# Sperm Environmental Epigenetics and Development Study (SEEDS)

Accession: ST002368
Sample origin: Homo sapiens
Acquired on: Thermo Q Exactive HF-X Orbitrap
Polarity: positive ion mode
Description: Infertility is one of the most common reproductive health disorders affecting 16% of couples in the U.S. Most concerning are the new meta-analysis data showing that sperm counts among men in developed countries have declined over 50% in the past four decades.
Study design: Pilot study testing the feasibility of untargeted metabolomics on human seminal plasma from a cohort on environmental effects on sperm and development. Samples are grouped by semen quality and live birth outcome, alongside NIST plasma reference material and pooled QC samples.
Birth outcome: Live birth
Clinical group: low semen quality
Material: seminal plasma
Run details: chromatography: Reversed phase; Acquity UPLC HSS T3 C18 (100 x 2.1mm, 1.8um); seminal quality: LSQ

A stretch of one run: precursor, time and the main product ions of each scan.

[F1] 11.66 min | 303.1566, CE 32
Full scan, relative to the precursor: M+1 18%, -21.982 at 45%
(285.1465 2)
(303.1571 100)

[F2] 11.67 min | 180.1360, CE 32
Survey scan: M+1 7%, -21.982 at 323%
(84.9599 100)
(88.9526 7)
(100.9526 7)
(102.9694 12)
(116.9863 14)
(134.9959 7)
(145.9675 6)
(149.0249 6)

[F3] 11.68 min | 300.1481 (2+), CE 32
(112.0753 55)
(141.0906 58)
(211.1319 58)
(215.0718 37)
(216.1474 37)
(255.8622 31)
(263.1643 100)
(282.1933 46)
(285.8595 28)
(300.1499 73)
(302.0617 27)
(319.1236 47)
(337.1319 92)
(355.1453 36)

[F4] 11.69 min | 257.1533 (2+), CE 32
(81.0701 16)
(84.9604 21)
(85.0286 53)
(88.0399 19)
(95.0856 23)
(143.0874 16)
(147.5899 24)
(154.5978 21)
(162.1129 42)
(168.6140 22)
(224.9198 21)
(227.4529 25)
(239.1816 24)
(242.9288 100)

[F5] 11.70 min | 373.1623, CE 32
(355.1875 100)

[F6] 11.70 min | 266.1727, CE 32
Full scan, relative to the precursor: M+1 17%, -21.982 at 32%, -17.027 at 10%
(237.9108 1)
(266.1729 100)

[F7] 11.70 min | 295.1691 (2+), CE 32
(60.0810 15)
(84.9596 13)
(85.0285 61)
(173.1328 16)
(190.8733 19)
(208.8842 26)
(234.6604 28)
(236.8783 41)
(248.9046 16)
(250.8947 48)
(254.8906 12)
(268.9038 26)
(281.9130 21)
(295.1733 100)

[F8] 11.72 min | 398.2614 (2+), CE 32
(81.0702 37)
(83.0858 33)
(84.0808 100)
(330.2168 34)
(339.2372 67)
(348.2433 94)
(348.7446 33)
(357.2490 79)
(371.2459 78)
(371.7489 33)
(380.2508 96)
(380.7560 33)
(389.2574 36)
(398.2644 92)

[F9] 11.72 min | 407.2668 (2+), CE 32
(81.0702 33)
(84.0807 79)
(339.2377 31)
(348.2435 60)
(348.7434 35)
(357.2508 57)
(357.7501 24)
(366.2515 24)
(371.2465 67)
(371.7469 25)
(380.2510 100)
(380.7538 29)
(389.1368 33)
(389.2679 28)

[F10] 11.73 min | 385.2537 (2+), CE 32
(81.0695 45)
(84.0806 41)
(93.0698 29)
(95.0859 37)
(277.1053 33)
(279.1747 53)
(297.1848 44)
(326.2292 37)
(335.2353 75)
(344.2428 54)
(349.1785 58)
(353.1629 34)
(367.1870 100)
(376.2458 32)

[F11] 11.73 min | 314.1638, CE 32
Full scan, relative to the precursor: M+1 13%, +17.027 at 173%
(264.1274 6)
(282.1375 75)
(300.0648 10)
(300.1475 100)
(314.1632 9)

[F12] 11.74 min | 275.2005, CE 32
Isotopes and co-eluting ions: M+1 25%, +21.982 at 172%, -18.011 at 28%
(71.0857 29)
(84.9597 55)
(91.0548 29)
(99.0805 40)
(131.0862 40)
(145.1014 48)
(159.1169 64)
(161.0958 100)
(187.1111 48)
(190.8941 35)
(215.1795 56)
(229.0761 37)
(257.1911 96)
(260.9034 49)

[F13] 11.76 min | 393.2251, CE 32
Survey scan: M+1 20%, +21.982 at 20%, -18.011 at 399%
(81.0699 1)
(84.0802 1)
(93.0688 1)
(100.9457 1)
(375.2162 3)
(379.1849 1)
(393.2242 100)

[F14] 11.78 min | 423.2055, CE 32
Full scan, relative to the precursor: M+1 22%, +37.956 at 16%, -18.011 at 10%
(56.9651 22)
(205.0897 11)
(223.1012 21)
(283.1371 26)
(285.1534 22)
(301.1476 36)
(303.1637 36)
(311.1726 10)
(321.1729 5)
(329.1391 64)
(347.1516 20)
(373.1676 10)
(391.1786 100)
(409.1898 90)

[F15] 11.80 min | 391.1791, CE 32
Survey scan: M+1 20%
(56.9652 24)
(149.0235 36)
(167.0355 7)
(205.0902 9)
(223.1023 17)
(267.0881 6)
(283.1377 16)
(285.1569 15)
(301.1489 29)
(303.1655 28)
(329.1404 100)
(347.1509 22)
(355.1600 17)
(373.1668 42)

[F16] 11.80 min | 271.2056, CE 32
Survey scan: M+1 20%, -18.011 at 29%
(91.0546 28)
(105.0702 31)
(117.0702 36)
(129.0703 54)
(131.0860 77)
(143.0859 60)
(145.1013 100)
(159.1166 35)
(169.1017 40)
(173.0958 39)
(187.1118 55)
(227.1793 53)
(229.1957 57)
(253.2017 42)

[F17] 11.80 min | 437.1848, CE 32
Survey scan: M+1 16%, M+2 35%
(56.9653 9)
(223.1015 8)
(283.1369 9)
(285.1536 12)
(301.1476 15)
(303.1631 18)
(329.1404 56)
(347.1504 16)
(355.1619 7)
(373.1647 17)
(391.1791 100)
(409.1880 78)
(423.2131 7)
(428.2745 9)

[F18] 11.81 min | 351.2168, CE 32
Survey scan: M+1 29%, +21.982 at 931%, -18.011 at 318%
(81.0699 1)
(83.0855 2)
(93.0701 2)
(111.0807 2)
(129.0905 2)
(185.0962 1)
(187.1120 1)
(205.1248 2)
(217.1236 1)
(297.1856 2)
(315.1963 5)
(322.9607 1)
(333.2054 8)
(351.2147 100)

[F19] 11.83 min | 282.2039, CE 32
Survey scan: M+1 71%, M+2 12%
(250.1778 100)
(282.2036 61)

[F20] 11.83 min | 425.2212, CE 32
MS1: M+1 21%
(313.1470 12)
(331.1581 100)
(339.1639 11)
(349.1692 31)
(357.1737 21)
(375.1846 20)
(393.1950 91)
(411.2054 38)
(425.2195 9)

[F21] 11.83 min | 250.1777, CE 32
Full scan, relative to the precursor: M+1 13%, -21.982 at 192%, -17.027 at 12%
(250.1780 100)
(250.2989 1)

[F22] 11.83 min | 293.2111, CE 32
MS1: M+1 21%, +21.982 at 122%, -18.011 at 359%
(81.0701 18)
(119.0857 25)
(121.1010 19)
(131.0856 32)
(133.1011 21)
(145.1014 26)
(149.0965 21)
(159.1172 24)
(161.0968 17)
(215.1793 21)
(229.1970 18)
(247.2058 54)
(257.1899 34)
(275.2008 100)

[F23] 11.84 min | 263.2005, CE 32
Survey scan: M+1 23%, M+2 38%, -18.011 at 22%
(93.0701 79)
(105.0700 72)
(107.0859 47)
(119.0856 100)
(121.1010 74)
(133.1014 96)
(135.1172 60)
(147.1169 57)
(161.0966 58)
(161.1325 44)
(175.1121 47)
(193.1250 46)
(203.1798 59)
(245.1956 63)

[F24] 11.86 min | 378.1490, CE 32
(104.9640 6)
(114.0524 7)
(138.9477 8)
(193.9296 8)
(221.7424 7)
(339.1843 12)
(346.1307 23)
(350.9933 6)
(359.2216 32)
(360.2218 100)

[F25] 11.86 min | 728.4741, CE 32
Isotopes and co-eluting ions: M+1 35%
(78.9355 4)
(204.1011 5)
(356.2220 11)
(454.2975 5)
(456.3113 14)
(470.2914 13)
(482.2910 17)
(483.3050 8)
(510.3256 4)
(583.3940 5)
(610.3727 6)
(710.4639 99)
(728.4742 100)

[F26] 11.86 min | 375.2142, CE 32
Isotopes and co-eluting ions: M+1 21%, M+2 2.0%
(357.2054 3)
(375.2151 100)

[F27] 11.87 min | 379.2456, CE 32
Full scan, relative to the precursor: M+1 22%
(361.2357 9)
(379.2456 100)

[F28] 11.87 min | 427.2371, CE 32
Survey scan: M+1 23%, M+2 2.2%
(185.0119 6)
(315.1624 7)
(333.1737 100)
(341.1792 19)
(351.1851 22)
(359.1893 34)
(377.2003 21)
(395.2109 91)
(413.2213 52)

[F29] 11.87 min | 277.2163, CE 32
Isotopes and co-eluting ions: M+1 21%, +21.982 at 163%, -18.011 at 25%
(79.0544 10)
(81.0701 11)
(93.0701 24)
(95.0857 11)
(107.0859 16)
(121.1015 16)
(133.1017 10)
(135.1169 11)
(147.1174 9)
(149.1328 17)
(161.1336 10)
(163.1491 9)
(259.2053 9)
(277.2185 100)

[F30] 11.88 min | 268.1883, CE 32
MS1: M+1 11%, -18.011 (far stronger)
(250.1778 59)
(268.1870 100)
